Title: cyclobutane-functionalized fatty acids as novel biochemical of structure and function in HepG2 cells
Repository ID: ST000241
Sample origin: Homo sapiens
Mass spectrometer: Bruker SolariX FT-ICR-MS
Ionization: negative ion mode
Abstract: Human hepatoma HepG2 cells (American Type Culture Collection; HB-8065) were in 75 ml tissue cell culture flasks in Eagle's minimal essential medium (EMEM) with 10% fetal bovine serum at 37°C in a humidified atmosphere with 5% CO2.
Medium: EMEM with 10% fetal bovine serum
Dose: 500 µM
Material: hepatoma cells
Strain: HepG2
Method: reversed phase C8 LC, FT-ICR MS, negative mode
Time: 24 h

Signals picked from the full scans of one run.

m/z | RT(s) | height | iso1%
1038.606 | 1494 | 1.4e5 | -
791.512 | 1495 | 1.0e5 | -
872.577 | 1496 | 1.5e5 | -
711.551 | 1497 | 1.0e5 | -
685.490 | 1498 | 1.6e5 | 71
655.501 | 1498 | 1.0e5 | -
732.501 | 1498 | 7.0e4 | -
619.422 | 1499 | 8.7e4 | -
711.504 | 1500 | 1.2e5 | -
876.599 | 1500 | 1.1e5 | -
733.532 | 1501 | 1.1e5 | -
977.734 | 1502 | 1.4e5 | -
700.476 | 1502 | 1.3e5 | -
671.067 | 1503 | 1.4e5 | -
832.585 | 1503 | 1.3e5 | -
955.522 | 1504 | 1.5e5 | 84
671.452 | 1504 | 1.0e5 | -
1626.996 | 1505 | 1.6e5 | 124
976.722 | 1505 | 1.2e5 | -
177.523 | 1505 | 9.9e4 | -
851.588 | 1505 | 7.8e4 | -
827.082 | 1506 | 1.5e5 | -
443.776 | 1506 | 1.3e5 | -
194.176 | 1507 | 1.1e5 | -
1006.767 | 1507 | 9.5e4 | -
712.565 | 1508 | 1.5e5 | -
582.489 | 1509 | 1.4e5 | -
848.601 | 1509 | 1.2e5 | -
833.587 | 1509 | 9.3e4 | -
975.719 | 1510 | 1.4e5 | -
275.531 | 1510 | 5.4e4 | -
608.514 | 1510 | 1.1e5 | -
854.558 | 1511 | 1.1e5 | -
734.353 | 1512 | 1.6e5 | -
838.528 | 1512 | 1.4e5 | -
726.491 | 1514 | 1.3e5 | -
739.532 | 1514 | 1.2e5 | -
738.442 | 1514 | 1.1e5 | -
801.527 | 1515 | 1.5e5 | -
812.512 | 1515 | 1.3e5 | -
1026.605 | 1515 | 8.6e4 | -
735.560 | 1516 | 1.1e5 | -
147.709 | 1517 | 7.3e4 | -
806.474 | 1518 | 1.4e5 | -
287.867 | 1519 | 1.2e5 | -
814.575 | 1519 | 1.4e5 | -
790.566 | 1519 | 1.0e5 | -
369.249 | 1519 | 1.0e5 | -
687.505 | 1520 | 1.6e5 | -
776.503 | 1520 | 1.4e5 | -
710.550 | 1520 | 1.3e5 | -
981.098 | 1520 | 8.6e4 | -
1630.019 | 1521 | 1.4e5 | -
382.257 | 1521 | 1.4e5 | 48
152.912 | 1521 | 9.8e4 | -
1546.007 | 1522 | 1.4e5 | -
746.496 | 1522 | 1.2e5 | -
585.463 | 1522 | 1.1e5 | -
977.734 | 1522 | 9.6e4 | -
764.448 | 1523 | 1.5e5 | -
848.601 | 1523 | 1.0e5 | -
1525.969 | 1524 | 1.4e5 | 82
562.482 | 1524 | 1.0e5 | -
826.559 | 1524 | 9.9e4 | -
1655.027 | 1525 | 1.6e5 | -
662.462 | 1525 | 1.1e5 | -
535.464 | 1526 | 1.6e5 | -
934.619 | 1526 | 1.6e5 | -
973.703 | 1526 | 1.2e5 | -
854.559 | 1526 | 1.1e5 | -
851.540 | 1526 | 1.0e5 | -
862.537 | 1526 | 9.8e4 | -
850.535 | 1526 | 8.6e4 | -
587.494 | 1526 | 6.8e4 | -
760.512 | 1527 | 8.7e4 | -
688.456 | 1528 | 1.0e5 | -
689.465 | 1528 | 1.0e5 | -
684.535 | 1529 | 8.0e4 | -
848.601 | 1530 | 1.2e5 | -
664.510 | 1530 | 9.7e4 | -
1404.944 | 1531 | 1.6e5 | -
1071.769 | 1531 | 1.4e5 | 101
723.562 | 1531 | 9.6e4 | -
229.505 | 1532 | 1.6e5 | -
747.530 | 1532 | 1.4e5 | -
772.575 | 1532 | 1.3e5 | -
889.518 | 1532 | 1.3e5 | -
877.557 | 1533 | 1.5e5 | -
812.560 | 1533 | 1.4e5 | -
817.537 | 1534 | 1.2e5 | -
808.576 | 1534 | 1.0e5 | -
357.261 | 1535 | 1.5e5 | -
788.515 | 1535 | 1.4e5 | -
981.098 | 1535 | 8.6e4 | -
142.908 | 1535 | 6.1e4 | -
890.534 | 1536 | 1.5e5 | -
258.526 | 1536 | 1.2e5 | -
262.186 | 1536 | 7.0e4 | -
764.477 | 1536 | 9.3e4 | -
975.718 | 1537 | 1.5e5 | -
786.528 | 1537 | 1.2e5 | -
1068.651 | 1537 | 1.1e5 | -
357.250 | 1537 | 8.5e4 | -
357.763 | 1537 | 6.9e4 | -
714.525 | 1538 | 1.6e5 | 48
1050.639 | 1538 | 1.4e5 | -
782.475 | 1538 | 1.3e5 | -
1074.792 | 1538 | 9.5e4 | -
754.511 | 1540 | 1.2e5 | -
762.512 | 1540 | 8.0e4 | -
370.269 | 1542 | 1.4e5 | -
713.496 | 1542 | 7.8e4 | -
808.577 | 1543 | 1.3e5 | -
148.112 | 1543 | 6.1e4 | -
1073.786 | 1544 | 1.4e5 | -
848.557 | 1544 | 1.0e5 | -
370.257 | 1544 | 7.6e4 | -
343.283 | 1544 | 5.5e4 | -
671.068 | 1545 | 1.5e5 | -
275.531 | 1545 | 7.2e4 | -
1066.740 | 1545 | 1.3e5 | -
370.771 | 1545 | 6.6e4 | -
270.859 | 1546 | 7.0e4 | -
903.570 | 1547 | 1.6e5 | 59
1506.981 | 1547 | 1.5e5 | 82
801.527 | 1547 | 1.4e5 | -
887.539 | 1548 | 9.7e4 | -
1531.994 | 1549 | 1.6e5 | -
749.513 | 1549 | 1.4e5 | -
800.560 | 1549 | 1.4e5 | -
249.198 | 1549 | 1.1e5 | -
723.500 | 1550 | 1.1e5 | -
343.954 | 1550 | 6.8e4 | -
648.456 | 1551 | 1.1e5 | -
747.565 | 1552 | 1.6e5 | -
1535.008 | 1552 | 9.2e4 | -
779.523 | 1553 | 1.6e5 | -
762.384 | 1553 | 1.4e5 | -
858.502 | 1553 | 1.0e5 | 86
835.510 | 1553 | 9.9e4 | -
1558.006 | 1554 | 1.3e5 | 77
907.699 | 1554 | 1.2e5 | -
395.278 | 1554 | 8.9e4 | -
774.509 | 1555 | 1.5e5 | -
1038.642 | 1555 | 1.4e5 | -
839.541 | 1556 | 1.6e5 | -
353.298 | 1556 | 1.1e5 | -
978.737 | 1556 | 9.6e4 | -
848.557 | 1556 | 9.6e4 | -
700.484 | 1557 | 1.2e5 | -
1067.754 | 1558 | 1.4e5 | 72
635.512 | 1558 | 8.5e4 | -
1030.669 | 1560 | 1.6e5 | -
187.840 | 1560 | 1.0e5 | -
803.543 | 1560 | 9.2e4 | -
1157.983 | 1561 | 1.5e5 | -
343.283 | 1561 | 8.0e4 | -
761.499 | 1561 | 7.2e4 | -
906.685 | 1562 | 1.3e5 | -
609.498 | 1562 | 1.4e5 | -
1481.982 | 1563 | 1.6e5 | -
213.180 | 1563 | 1.5e5 | 56
918.588 | 1563 | 1.4e5 | -
1362.006 | 1563 | 1.1e5 | -
762.511 | 1563 | 1.0e5 | -
741.535 | 1563 | 1.0e5 | -
529.432 | 1563 | 8.8e4 | -
767.484 | 1563 | 8.0e4 | -
609.546 | 1565 | 1.6e5 | -
1780.236 | 1565 | 1.4e5 | -
826.517 | 1565 | 9.8e4 | -
528.423 | 1565 | 9.5e4 | -
665.537 | 1565 | 9.0e4 | -
1752.223 | 1566 | 1.6e5 | -
1055.847 | 1566 | 1.4e5 | -
1756.248 | 1566 | 1.2e5 | -
1055.866 | 1566 | 9.4e4 | -
566.514 | 1566 | 8.3e4 | -
250.796 | 1566 | 6.9e4 | -
1047.804 | 1567 | 9.5e4 | -
740.555 | 1567 | 7.7e4 | -
804.534 | 1568 | 1.6e5 | -
818.550 | 1568 | 1.1e5 | -
1058.849 | 1569 | 1.4e5 | 93
740.541 | 1569 | 1.3e5 | -
802.576 | 1569 | 1.0e5 | -
988.662 | 1570 | 1.6e5 | -
846.563 | 1570 | 1.3e5 | -
527.922 | 1570 | 1.3e5 | -
1754.237 | 1571 | 1.6e5 | -
1072.763 | 1571 | 1.2e5 | -
1059.736 | 1571 | 1.0e5 | -
275.531 | 1571 | 6.3e4 | -
1019.674 | 1571 | 1.3e5 | -
1057.863 | 1571 | 1.3e5 | -
565.510 | 1572 | 1.4e5 | -
886.593 | 1572 | 1.2e5 | -
591.525 | 1572 | 1.1e5 | -
827.082 | 1573 | 1.6e5 | -
1052.657 | 1573 | 1.4e5 | -
1045.793 | 1573 | 1.3e5 | -
760.532 | 1574 | 1.3e5 | -
529.431 | 1574 | 8.6e4 | -
992.657 | 1575 | 1.4e5 | 68
1074.780 | 1577 | 1.5e5 | -
1548.022 | 1577 | 1.3e5 | -
528.930 | 1577 | 1.1e5 | -
511.400 | 1578 | 1.1e5 | 103
835.507 | 1579 | 1.6e5 | -
829.513 | 1579 | 1.6e5 | -
878.565 | 1579 | 8.7e4 | -
153.516 | 1579 | 7.3e4 | -
255.525 | 1580 | 1.3e5 | -
528.904 | 1580 | 5.3e4 | -
766.454 | 1581 | 1.5e5 | -
850.584 | 1581 | 1.5e5 | -
653.522 | 1581 | 1.0e5 | -
774.525 | 1582 | 1.1e5 | -
832.586 | 1582 | 1.0e5 | -
1756.256 | 1582 | 9.7e4 | -
353.299 | 1583 | 1.3e5 | -
353.971 | 1583 | 1.0e5 | -
748.534 | 1583 | 9.3e4 | -
1059.738 | 1585 | 1.5e5 | -
1035.800 | 1585 | 1.4e5 | -
1059.860 | 1586 | 1.2e5 | -
981.097 | 1586 | 1.1e5 | -
906.685 | 1587 | 1.2e5 | -
790.413 | 1588 | 1.3e5 | -
760.531 | 1588 | 8.1e4 | -
1006.766 | 1589 | 1.2e5 | -
786.509 | 1589 | 8.4e4 | -
258.858 | 1589 | 5.9e4 | -
790.533 | 1590 | 1.6e5 | -
1035.752 | 1590 | 1.4e5 | -
1757.264 | 1590 | 1.3e5 | 87
674.470 | 1590 | 9.3e4 | -
982.102 | 1590 | 9.1e4 | -
1168.714 | 1591 | 1.3e5 | 84
344.257 | 1591 | 1.2e5 | 69
765.508 | 1591 | 1.0e5 | -
1730.149 | 1593 | 1.3e5 | 132
1759.272 | 1593 | 1.2e5 | -
742.457 | 1594 | 1.6e5 | -
358.257 | 1594 | 1.1e5 | -
850.585 | 1594 | 1.1e5 | -
1532.016 | 1595 | 1.4e5 | -
981.099 | 1595 | 1.2e5 | -
742.592 | 1595 | 1.1e5 | -
335.584 | 1595 | 7.9e4 | -
148.515 | 1596 | 1.6e5 | -
746.533 | 1596 | 1.0e5 | -
143.312 | 1596 | 9.4e4 | -
486.724 | 1596 | 9.1e4 | -
148.716 | 1596 | 6.9e4 | -
264.195 | 1596 | 6.2e4 | -
1631.200 | 1596 | 1.3e5 | -
1542.113 | 1598 | 1.5e5 | -
716.460 | 1598 | 9.3e4 | -
290.235 | 1598 | 6.7e4 | -
1537.027 | 1599 | 1.3e5 | -
805.514 | 1600 | 1.3e5 | -
744.555 | 1600 | 9.4e4 | -
792.554 | 1600 | 8.9e4 | -
742.580 | 1601 | 1.5e5 | -
320.605 | 1601 | 1.4e5 | 75
353.971 | 1601 | 5.8e4 | -
1632.199 | 1602 | 1.4e5 | 134
751.529 | 1602 | 1.1e5 | -
1533.022 | 1603 | 1.3e5 | -
999.732 | 1604 | 1.6e5 | -
840.554 | 1605 | 1.1e5 | -
960.700 | 1605 | 1.1e5 | -
977.774 | 1605 | 8.5e4 | -
1684.225 | 1606 | 1.5e5 | -
637.576 | 1606 | 1.5e5 | -
319.933 | 1607 | 1.2e5 | -
321.277 | 1607 | 1.0e5 | -
832.585 | 1608 | 1.0e5 | -
328.940 | 1608 | 6.6e4 | -
966.766 | 1609 | 1.5e5 | -
655.537 | 1609 | 1.0e5 | -
1002.730 | 1609 | 7.4e4 | -
815.543 | 1610 | 1.4e5 | -
981.097 | 1610 | 1.4e5 | -
708.599 | 1610 | 1.4e5 | 59
756.537 | 1611 | 1.1e5 | -
328.606 | 1611 | 9.8e4 | -
800.522 | 1611 | 8.9e4 | -
1046.698 | 1612 | 1.2e5 | -
878.564 | 1612 | 8.5e4 | -
321.612 | 1613 | 7.4e4 | -
1538.042 | 1614 | 1.3e5 | -
1689.264 | 1615 | 1.4e5 | -
962.716 | 1615 | 1.3e5 | -
1500.026 | 1616 | 1.1e5 | -
1000.757 | 1618 | 1.2e5 | -
1026.750 | 1618 | 1.0e5 | -
1688.258 | 1619 | 1.5e5 | -
818.443 | 1619 | 1.2e5 | -
843.608 | 1620 | 1.2e5 | -
669.553 | 1620 | 1.2e5 | -
339.293 | 1620 | 9.7e4 | -
741.510 | 1620 | 9.0e4 | -
1025.743 | 1621 | 1.2e5 | -
874.593 | 1621 | 1.2e5 | -
1032.773 | 1623 | 1.4e5 | -
1031.758 | 1623 | 9.5e4 | -
1043.806 | 1623 | 1.4e5 | -
796.557 | 1623 | 1.3e5 | -
451.446 | 1623 | 1.0e5 | -
976.759 | 1624 | 1.6e5 | -
1015.718 | 1624 | 1.4e5 | -
990.836 | 1624 | 1.2e5 | -
692.588 | 1624 | 1.0e5 | -
507.417 | 1624 | 7.6e4 | -
961.713 | 1625 | 1.5e5 | -
506.891 | 1625 | 6.2e4 | -
1058.794 | 1626 | 1.2e5 | -
646.601 | 1626 | 9.4e4 | -
1016.738 | 1627 | 1.4e5 | -
230.881 | 1627 | 9.4e4 | -
669.058 | 1627 | 6.8e4 | -
493.907 | 1628 | 1.2e5 | -
506.915 | 1629 | 1.1e5 | -
493.885 | 1629 | 8.8e4 | -
987.818 | 1630 | 1.5e5 | -
987.693 | 1631 | 1.4e5 | -
339.294 | 1631 | 1.1e5 | -
864.677 | 1631 | 1.1e5 | -
384.788 | 1631 | 7.5e4 | -
671.067 | 1631 | 1.6e5 | -
494.409 | 1631 | 8.6e4 | -
1689.266 | 1633 | 1.1e5 | -
1009.778 | 1633 | 8.6e4 | -
269.485 | 1633 | 8.3e4 | -
384.272 | 1633 | 8.2e4 | -
990.836 | 1634 | 1.2e5 | -
384.286 | 1634 | 1.2e5 | -
339.294 | 1635 | 1.6e5 | -
960.728 | 1635 | 1.1e5 | -
965.713 | 1635 | 8.8e4 | -
1008.777 | 1636 | 1.5e5 | -
993.760 | 1636 | 1.5e5 | -
1019.772 | 1636 | 1.0e5 | -
981.097 | 1637 | 1.0e5 | -
694.621 | 1638 | 1.5e5 | -
494.892 | 1638 | 7.5e4 | -
507.923 | 1639 | 1.0e5 | 76
991.718 | 1640 | 1.2e5 | -
494.915 | 1640 | 1.5e5 | 69
197.973 | 1640 | 6.9e4 | -
1016.738 | 1641 | 1.3e5 | -
668.606 | 1641 | 1.0e5 | -
1056.778 | 1642 | 1.1e5 | -
890.690 | 1643 | 1.2e5 | -
1749.260 | 1644 | 1.4e5 | -
1058.794 | 1644 | 1.3e5 | -
707.623 | 1644 | 1.2e5 | -
888.608 | 1646 | 1.1e5 | -
726.527 | 1646 | 1.1e5 | -
776.507 | 1648 | 1.4e5 | -
1007.808 | 1648 | 1.3e5 | -
981.100 | 1648 | 9.7e4 | -
889.688 | 1648 | 1.6e5 | -
846.472 | 1648 | 1.4e5 | -
1008.774 | 1649 | 1.4e5 | 90
331.291 | 1649 | 8.4e4 | -
968.733 | 1650 | 1.1e5 | -
941.718 | 1650 | 9.9e4 | -
776.544 | 1651 | 1.4e5 | -
1034.785 | 1652 | 1.1e5 | -
802.559 | 1652 | 1.0e5 | -
783.555 | 1652 | 8.8e4 | -
1020.760 | 1653 | 1.5e5 | -
495.923 | 1653 | 9.6e4 | -
738.491 | 1655 | 8.8e4 | -
804.545 | 1656 | 1.4e5 | -
479.476 | 1658 | 9.1e4 | -
764.504 | 1660 | 1.6e5 | -
888.608 | 1660 | 1.3e5 | -
258.858 | 1660 | 1.2e5 | -
306.600 | 1662 | 1.2e5 | -
278.830 | 1663 | 9.9e4 | -
1057.791 | 1664 | 1.0e5 | -
1620.229 | 1665 | 1.1e5 | -
934.703 | 1666 | 8.0e4 | -
1033.827 | 1667 | 1.5e5 | 59
786.507 | 1668 | 1.4e5 | -
981.721 | 1668 | 1.3e5 | -
1069.828 | 1668 | 1.2e5 | -
929.693 | 1668 | 1.2e5 | -
745.517 | 1670 | 1.2e5 | -
744.505 | 1672 | 1.5e5 | -
959.762 | 1673 | 1.6e5 | 71
1047.785 | 1673 | 8.8e4 | -
919.707 | 1674 | 1.5e5 | -
963.760 | 1674 | 1.1e5 | -
907.733 | 1674 | 9.3e4 | -
961.742 | 1674 | 8.3e4 | -
